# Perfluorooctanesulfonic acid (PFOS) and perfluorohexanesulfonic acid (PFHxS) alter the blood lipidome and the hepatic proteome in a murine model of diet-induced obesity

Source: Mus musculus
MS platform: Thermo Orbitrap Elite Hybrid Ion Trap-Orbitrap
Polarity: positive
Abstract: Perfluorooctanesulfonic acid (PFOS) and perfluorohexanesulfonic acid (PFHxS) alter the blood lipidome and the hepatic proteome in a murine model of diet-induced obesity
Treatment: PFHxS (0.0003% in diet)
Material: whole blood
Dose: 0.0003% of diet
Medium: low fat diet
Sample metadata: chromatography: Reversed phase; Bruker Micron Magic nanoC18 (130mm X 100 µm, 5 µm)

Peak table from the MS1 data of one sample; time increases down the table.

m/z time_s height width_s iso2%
676.382 2267 1.7e3 22 -
647.892 2267 1.6e3 42 -
851.250 2267 1.6e3 59 -
754.616 2267 1.5e3 76 -
763.444 2272 1.1e4 14 -
807.471 2272 7.3e3 13 -
550.022 2272 5.3e3 168 -
758.488 2272 4.9e3 13 -
802.515 2272 3.9e3 16 -
741.462 2272 3.8e3 14 -
714.463 2272 3.1e3 14 -
713.429 2272 2.9e3 111 -
757.455 2272 2.1e3 73 -
691.918 2272 1.7e3 68 -
719.418 2275 9.4e3 16 -
675.392 2275 9.1e3 16 -
631.366 2275 5.9e3 13 -
551.019 2275 3.5e3 161 -
697.436 2275 3.4e3 19 -
832.569 2275 2.7e3 135 -
763.491 2275 2.6e3 105 -
575.502 2275 1.6e3 101 -
812.504 2278 4.4e3 58 -
587.339 2278 3.7e3 16 -
369.086 2278 3.1e3 106 -
788.483 2278 2.5e3 141 -
769.478 2278 2.5e3 47 -
722.946 2278 1.6e3 28 -
361.031 2278 1.4e3 22 -
767.475 2280 3.0e3 22 -
810.496 2280 1.9e3 74 -
667.175 2280 1.8e3 109 -
785.504 2280 1.6e3 41 -
681.930 2280 1.5e3 45 -
679.423 2284 5.7e3 11 -
723.449 2284 4.1e3 13 -
570.360 2284 3.0e3 125 -
782.493 2284 2.4e3 56 -
556.681 2284 1.8e3 79 -
725.424 2284 1.7e3 47 -
805.007 2284 1.6e3 19 -
681.398 2284 1.5e3 49 -
733.968 2284 1.3e3 25 -
768.478 2285 8.0e3 70 -
635.397 2285 5.4e3 12 -
592.373 2285 5.2e3 98 -
725.453 2285 4.8e3 55 -
738.467 2285 4.3e3 53 -
658.381 2285 3.9e3 92 -
401.021 2285 3.7e3 41 -
760.480 2285 3.5e3 38 -
735.442 2285 2.7e3 76 -
721.922 2285 2.4e3 44 -
650.916 2285 2.2e3 78 -
713.931 2285 2.0e3 34 -
832.008 2285 1.9e3 53 -
799.003 2285 1.7e3 35 -
476.313 2285 1.6e3 13 -
744.959 2285 1.6e3 51 -
747.969 2285 1.4e3 41 -
1178.681 2285 1.1e3 34 -
563.089 2288 8.6e3 170 -
702.407 2288 5.8e3 61 -
637.304 2288 5.7e3 62 -
790.490 2288 5.3e3 59 -
591.371 2288 4.7e3 13 -
694.441 2288 4.6e3 54 -
655.381 2288 4.6e3 53 -
581.242 2288 3.7e3 66 -
913.520 2288 3.6e3 68 -
768.446 2288 3.6e3 87 -
743.433 2288 3.0e3 44 -
765.447 2288 2.2e3 45 -
790.961 2288 2.2e3 78 -
776.991 2288 2.1e3 51 -
548.347 2288 2.1e3 36 -
611.355 2288 2.0e3 51 -
779.468 2288 1.9e3 47 -
738.436 2288 1.7e3 33 -
628.903 2288 1.7e3 47 -
834.486 2288 1.7e3 29 -
851.484 2288 1.6e3 48 -
658.412 2292 1.2e4 93 -
702.940 2292 1.1e4 73 -
636.399 2292 9.9e3 95 -
672.428 2292 4.6e3 59 -
547.345 2292 3.4e3 10 -
813.005 2292 3.1e3 51 -
869.494 2292 2.7e3 59 -
565.086 2292 2.1e3 149 -
757.957 2292 1.8e3 28 -
716.454 2293 5.3e3 53 -
724.420 2293 4.2e3 59 -
711.453 2293 2.6e3 91 -
755.479 2293 2.3e3 86 -
812.473 2293 2.0e3 67 -
557.015 2293 1.8e3 29 -
503.148 2293 1.7e3 16 -
571.690 2293 1.4e3 14 -
694.410 2293 1.4e3 28 -
705.430 2293 1.4e3 16 -
672.396 2293 1.2e3 34 -
680.927 2296 1.1e4 82 -
771.339 2296 6.3e3 12 -
699.407 2296 5.4e3 53 -
677.394 2296 4.8e3 53 -
790.992 2296 4.3e3 50 -
721.420 2296 4.1e3 45 -
633.368 2296 4.0e3 49 -
834.516 2296 2.9e3 36 -
782.995 2296 2.5e3 56 -
809.994 2296 2.3e3 79 -
537.149 2296 1.5e3 98 -
633.889 2296 1.5e3 18 -
826.519 2296 1.5e3 27 -
582.245 2296 1.4e3 24 -
746.464 2300 1.2e4 62 -
614.386 2300 6.5e3 101 -
768.979 2300 6.5e3 61 -
636.901 2300 6.4e3 93 -
592.875 2300 3.3e3 80 -
746.935 2300 3.0e3 76 -
650.414 2300 3.0e3 65 -
790.460 2300 2.4e3 80 -
1177.677 2300 2.0e3 48 -
678.397 2300 1.7e3 53 -
725.956 2300 1.6e3 61 -
675.940 2300 1.2e3 27 -
658.914 2302 8.2e3 82 -
711.282 2302 7.5e3 11 -
1001.572 2302 4.6e3 71 -
1045.598 2302 4.3e3 64 -
1133.651 2302 3.0e3 59 -
628.401 2302 3.0e3 48 -
365.266 2302 2.6e3 142 -
614.355 2302 2.6e3 156 -
659.286 2302 2.2e3 62 -
372.243 2302 1.8e3 61 -
825.468 2302 1.6e3 39 -
779.970 2302 1.3e3 26 -
957.546 2304 4.4e3 71 -
633.870 2304 2.5e3 72 -
1090.627 2304 1.9e3 64 -
606.388 2304 1.6e3 35 -
870.497 2306 1.1e3 14 -
914.523 2308 1.7e3 45 -
950.218 2308 1.6e3 15 -
415.222 2308 1.5e3 12 -
653.142 2308 1.1e3 11 -
615.389 2311 1.8e3 47 -
555.176 2314 3.6e3 202 -
409.293 2314 2.2e3 20 -
355.490 2314 1.3e3 71 -
1185.307 2314 1.1e3 12 -
577.125 2316 1.8e3 85 -
355.334 2316 1.7e3 90 -
355.500 2316 1.1e3 23 -
355.407 2316 1.1e3 50 -
544.106 2318 1.3e3 49 -
584.375 2318 1.0e3 22 -
354.646 2318 1.0e3 35 -
599.115 2318 9.0e2 25 -
852.249 2318 8.4e2 25 -
570.861 2320 1.9e3 71 -
355.465 2320 1.2e3 27 -
968.583 2320 1.1e3 42 -
354.633 2320 1.1e3 29 -
355.520 2320 1.1e3 40 -
549.056 2320 8.1e2 44 -
639.087 2322 2.1e3 101 -
354.674 2322 1.3e3 12 -
723.492 2322 1.2e3 67 -
575.502 2322 9.4e2 81 -
371.326 2326 2.5e3 27 -
575.105 2326 2.0e3 105 -
355.536 2326 1.8e3 21 -
354.609 2326 1.6e3 22 -
393.309 2326 1.5e3 22 -
599.500 2326 1.3e3 77 -
376.260 2326 9.2e2 65 -
756.551 2326 7.5e2 23 -
575.412 2330 1.1e3 59 -
474.076 2330 8.9e2 34 -
355.467 2330 8.6e2 19 -
487.360 2331 1.6e3 136 -
354.668 2331 1.5e3 16 -
543.098 2331 1.3e3 41 -
355.475 2331 1.2e3 17 -
354.739 2331 1.0e3 23 -
354.717 2333 1.4e3 30 -
502.292 2333 1.2e3 9 -
355.527 2333 1.2e3 22 -
354.767 2333 1.1e3 12 -
354.688 2335 1.2e3 17 -
354.732 2335 1.2e3 29 -
355.369 2335 9.8e2 17 -
355.428 2335 9.5e2 18 -
649.448 2335 9.0e2 12 -
606.553 2335 7.2e2 39 -
375.095 2338 3.1e3 74 -
522.135 2338 1.9e3 137 -
354.603 2338 1.6e3 23 -
354.785 2338 1.3e3 21 -
355.379 2338 1.1e3 41 -
605.422 2338 1.1e3 35 -
374.097 2340 7.7e3 69 -
845.522 2340 1.5e3 12 -
496.339 2340 1.2e3 71 -
355.548 2340 1.0e3 10 -
355.392 2340 1.0e3 17 -
489.106 2343 8.2e3 55 -
517.370 2343 2.4e3 38 -
354.726 2343 1.2e3 38 -
507.101 2343 1.0e3 19 -
473.344 2345 4.2e3 31 -
801.495 2345 2.9e3 14 -
561.396 2345 1.9e3 33 -
464.130 2345 1.4e3 58 -
355.507 2345 1.3e3 36 -
548.059 2345 9.7e2 40 -
354.771 2345 8.8e2 13 -
449.114 2345 8.6e2 17 -
757.469 2347 5.1e3 12 -
470.087 2347 1.5e3 71 -
752.513 2347 1.3e3 9 -
735.487 2347 1.1e3 14 -
713.443 2349 8.6e3 13 -
399.251 2349 6.8e3 11 -
429.318 2349 5.5e3 43 -
385.293 2349 4.2e3 44 -
599.114 2349 3.3e3 11 -
564.089 2349 3.1e3 186 -
708.488 2349 1.6e3 11 -
607.114 2349 1.5e3 73 -
480.308 2349 1.5e3 38 -
632.356 2349 9.6e2 22 -
517.297 2349 7.5e2 16 -
533.364 2352 1.8e3 9 -
354.790 2352 1.1e3 13 -
473.058 2352 9.5e2 16 -
469.137 2352 8.0e2 44 -
445.313 2356 6.6e3 16 -
455.120 2356 4.9e3 86 -
365.135 2356 3.6e3 15 -
489.339 2356 3.3e3 13 -
620.435 2356 2.6e3 13 -
603.408 2356 2.4e3 13 -
490.107 2356 1.4e3 109 -
355.467 2356 9.5e2 33 -
406.350 2356 9.1e2 127 -
401.288 2360 1.3e4 17 -
479.261 2360 5.3e3 12 -
354.650 2360 1.2e3 29 -
354.698 2360 1.0e3 38 -
683.007 2360 9.0e2 33 -
604.537 2360 8.4e2 51 -
812.541 2360 7.7e2 35 -
357.260 2364 3.7e3 17 -
419.240 2364 3.3e3 13 -
375.214 2364 2.8e3 13 -
374.103 2364 2.1e3 75 -
695.444 2364 1.1e3 27 -
782.493 2364 1.1e3 50 -
433.065 2364 8.0e2 25 -
467.102 2364 7.9e2 40 -
741.194 2369 9.0e3 18 36
425.288 2369 3.2e3 46 -
396.068 2369 2.5e3 17 -
443.334 2369 2.1e3 97 -
399.309 2369 1.6e3 94 -
669.330 2369 1.1e3 26 -
383.204 2373 8.8e3 17 -
491.034 2373 1.4e3 163 -
354.806 2373 1.4e3 129 -
460.987 2373 1.2e3 132 -
531.385 2373 1.2e3 95 -
686.199 2373 1.1e3 111 -
530.139 2373 1.1e3 85 -
532.353 2373 9.8e2 58 -
531.117 2378 4.5e3 61 16
637.107 2378 3.6e3 103 -
476.313 2378 3.2e3 62 -
494.324 2378 2.5e3 51 -
367.069 2378 1.5e3 43 -
711.126 2378 1.2e3 155 -
783.185 2378 1.0e3 118 -
834.580 2378 9.5e2 21 -
634.149 2382 9.4e3 124 -
928.265 2382 3.0e3 115 -
360.066 2382 1.9e3 66 -
609.988 2382 1.6e3 215 -
619.097 2382 1.6e3 116 -
565.052 2382 1.5e3 172 -
606.136 2382 1.1e3 35 -
1077.261 2382 9.2e2 94 -
515.086 2382 9.1e2 65 -
770.604 2382 8.6e2 24 -
851.483 2385 1.8e3 39 -
379.122 2385 1.6e3 13 -
785.413 2385 1.4e3 13 -
473.271 2385 1.2e3 43 -
566.053 2385 1.0e3 96 -
355.436 2385 8.7e2 38 -
763.431 2387 4.6e3 26 -
807.458 2387 3.4e3 22 -
967.579 2387 3.0e3 30 -
1011.605 2387 1.8e3 35 -
596.136 2387 1.1e3 62 -
473.057 2387 1.1e3 66 -
457.045 2387 9.8e2 27 -
395.063 2387 9.3e2 29 -
354.597 2387 9.0e2 27 -
483.151 2387 8.9e2 54 -
509.166 2387 8.6e2 39 -
675.378 2391 8.4e3 20 -
631.352 2391 7.5e3 20 -
719.404 2391 7.1e3 21 -
857.545 2391 5.8e3 24 -
874.571 2391 5.4e3 24 -
918.598 2391 3.6e3 17 -
901.571 2391 3.4e3 17 -
741.386 2391 2.6e3 22 -
552.018 2391 1.6e3 130 -
621.076 2391 1.3e3 85 -
858.204 2391 1.2e3 107 -
456.121 2391 1.0e3 52 -
355.561 2391 9.0e2 31 -
813.519 2395 9.2e3 16 -
836.504 2395 7.7e3 37 -
830.545 2395 7.0e3 24 -
786.519 2395 6.6e3 21 -
587.326 2395 5.3e3 21 -
855.205 2395 3.6e3 118 -
653.334 2395 3.1e3 24 -
697.360 2395 3.0e3 28 -
609.307 2395 2.8e3 21 -
375.202 2395 2.4e3 25 -
605.135 2395 2.2e3 98 -
400.342 2395 1.9e3 82 -
543.300 2395 1.9e3 18 -
881.533 2395 1.3e3 35 -
610.985 2395 1.2e3 155 -
1003.242 2399 1.3e4 109 78
725.467 2399 1.2e4 20 -
769.493 2399 1.2e4 18 -
635.128 2399 9.2e3 106 26
440.206 2399 6.8e3 151 -
742.493 2399 6.5e3 20 -
635.147 2399 6.2e3 95 -
551.327 2399 5.4e3 152 -
607.389 2399 5.0e3 193 -
426.358 2399 2.0e3 57 -
381.264 2399 1.2e3 12 -
782.187 2399 1.2e3 140 -
441.104 2399 1.2e3 66 -
355.351 2399 8.9e2 24 -
354.611 2399 8.4e2 42 -
681.440 2401 9.1e3 20 -
615.370 2401 8.8e3 20 -
637.414 2401 4.6e3 20 -
698.467 2401 3.8e3 20 -
883.559 2401 3.2e3 16 -
863.532 2401 2.3e3 43 -
654.440 2401 2.1e3 16 -
1153.279 2401 1.4e3 132 -
395.099 2401 1.4e3 56 -
625.037 2401 1.2e3 143 -
369.124 2401 1.2e3 77 -
354.681 2401 9.9e2 25 -
713.106 2401 9.0e2 54 -
354.821 2401 7.8e2 30 -
839.532 2403 5.7e3 20 -
571.344 2403 4.7e3 16 -
819.506 2403 3.3e3 38 -
404.979 2403 3.2e3 155 -
731.453 2403 3.1e3 39 -
593.388 2403 2.1e3 26 -
547.094 2403 2.0e3 86 -
834.579 2403 1.8e3 12 -
841.551 2403 1.6e3 46 -
478.997 2403 1.5e3 171 -
907.558 2403 1.4e3 22 -
547.075 2403 1.4e3 99 -
858.577 2403 1.3e3 34 -
581.102 2403 1.3e3 139 -
545.115 2403 1.3e3 40 -
502.328 2403 1.2e3 41 -
365.284 2403 1.1e3 72 -
902.603 2403 1.1e3 34 -
402.358 2403 1.1e3 39 -
353.344 2403 1.1e3 65 -
520.339 2403 1.0e3 69 -
493.049 2403 1.0e3 138 -
425.110 2403 8.8e2 44 -
751.480 2407 1.3e4 26 -
795.506 2407 8.9e3 23 -
521.117 2407 5.8e3 56 22
709.147 2407 5.6e3 48 35
775.480 2407 3.8e3 39 -
773.524 2407 3.1e3 12 -
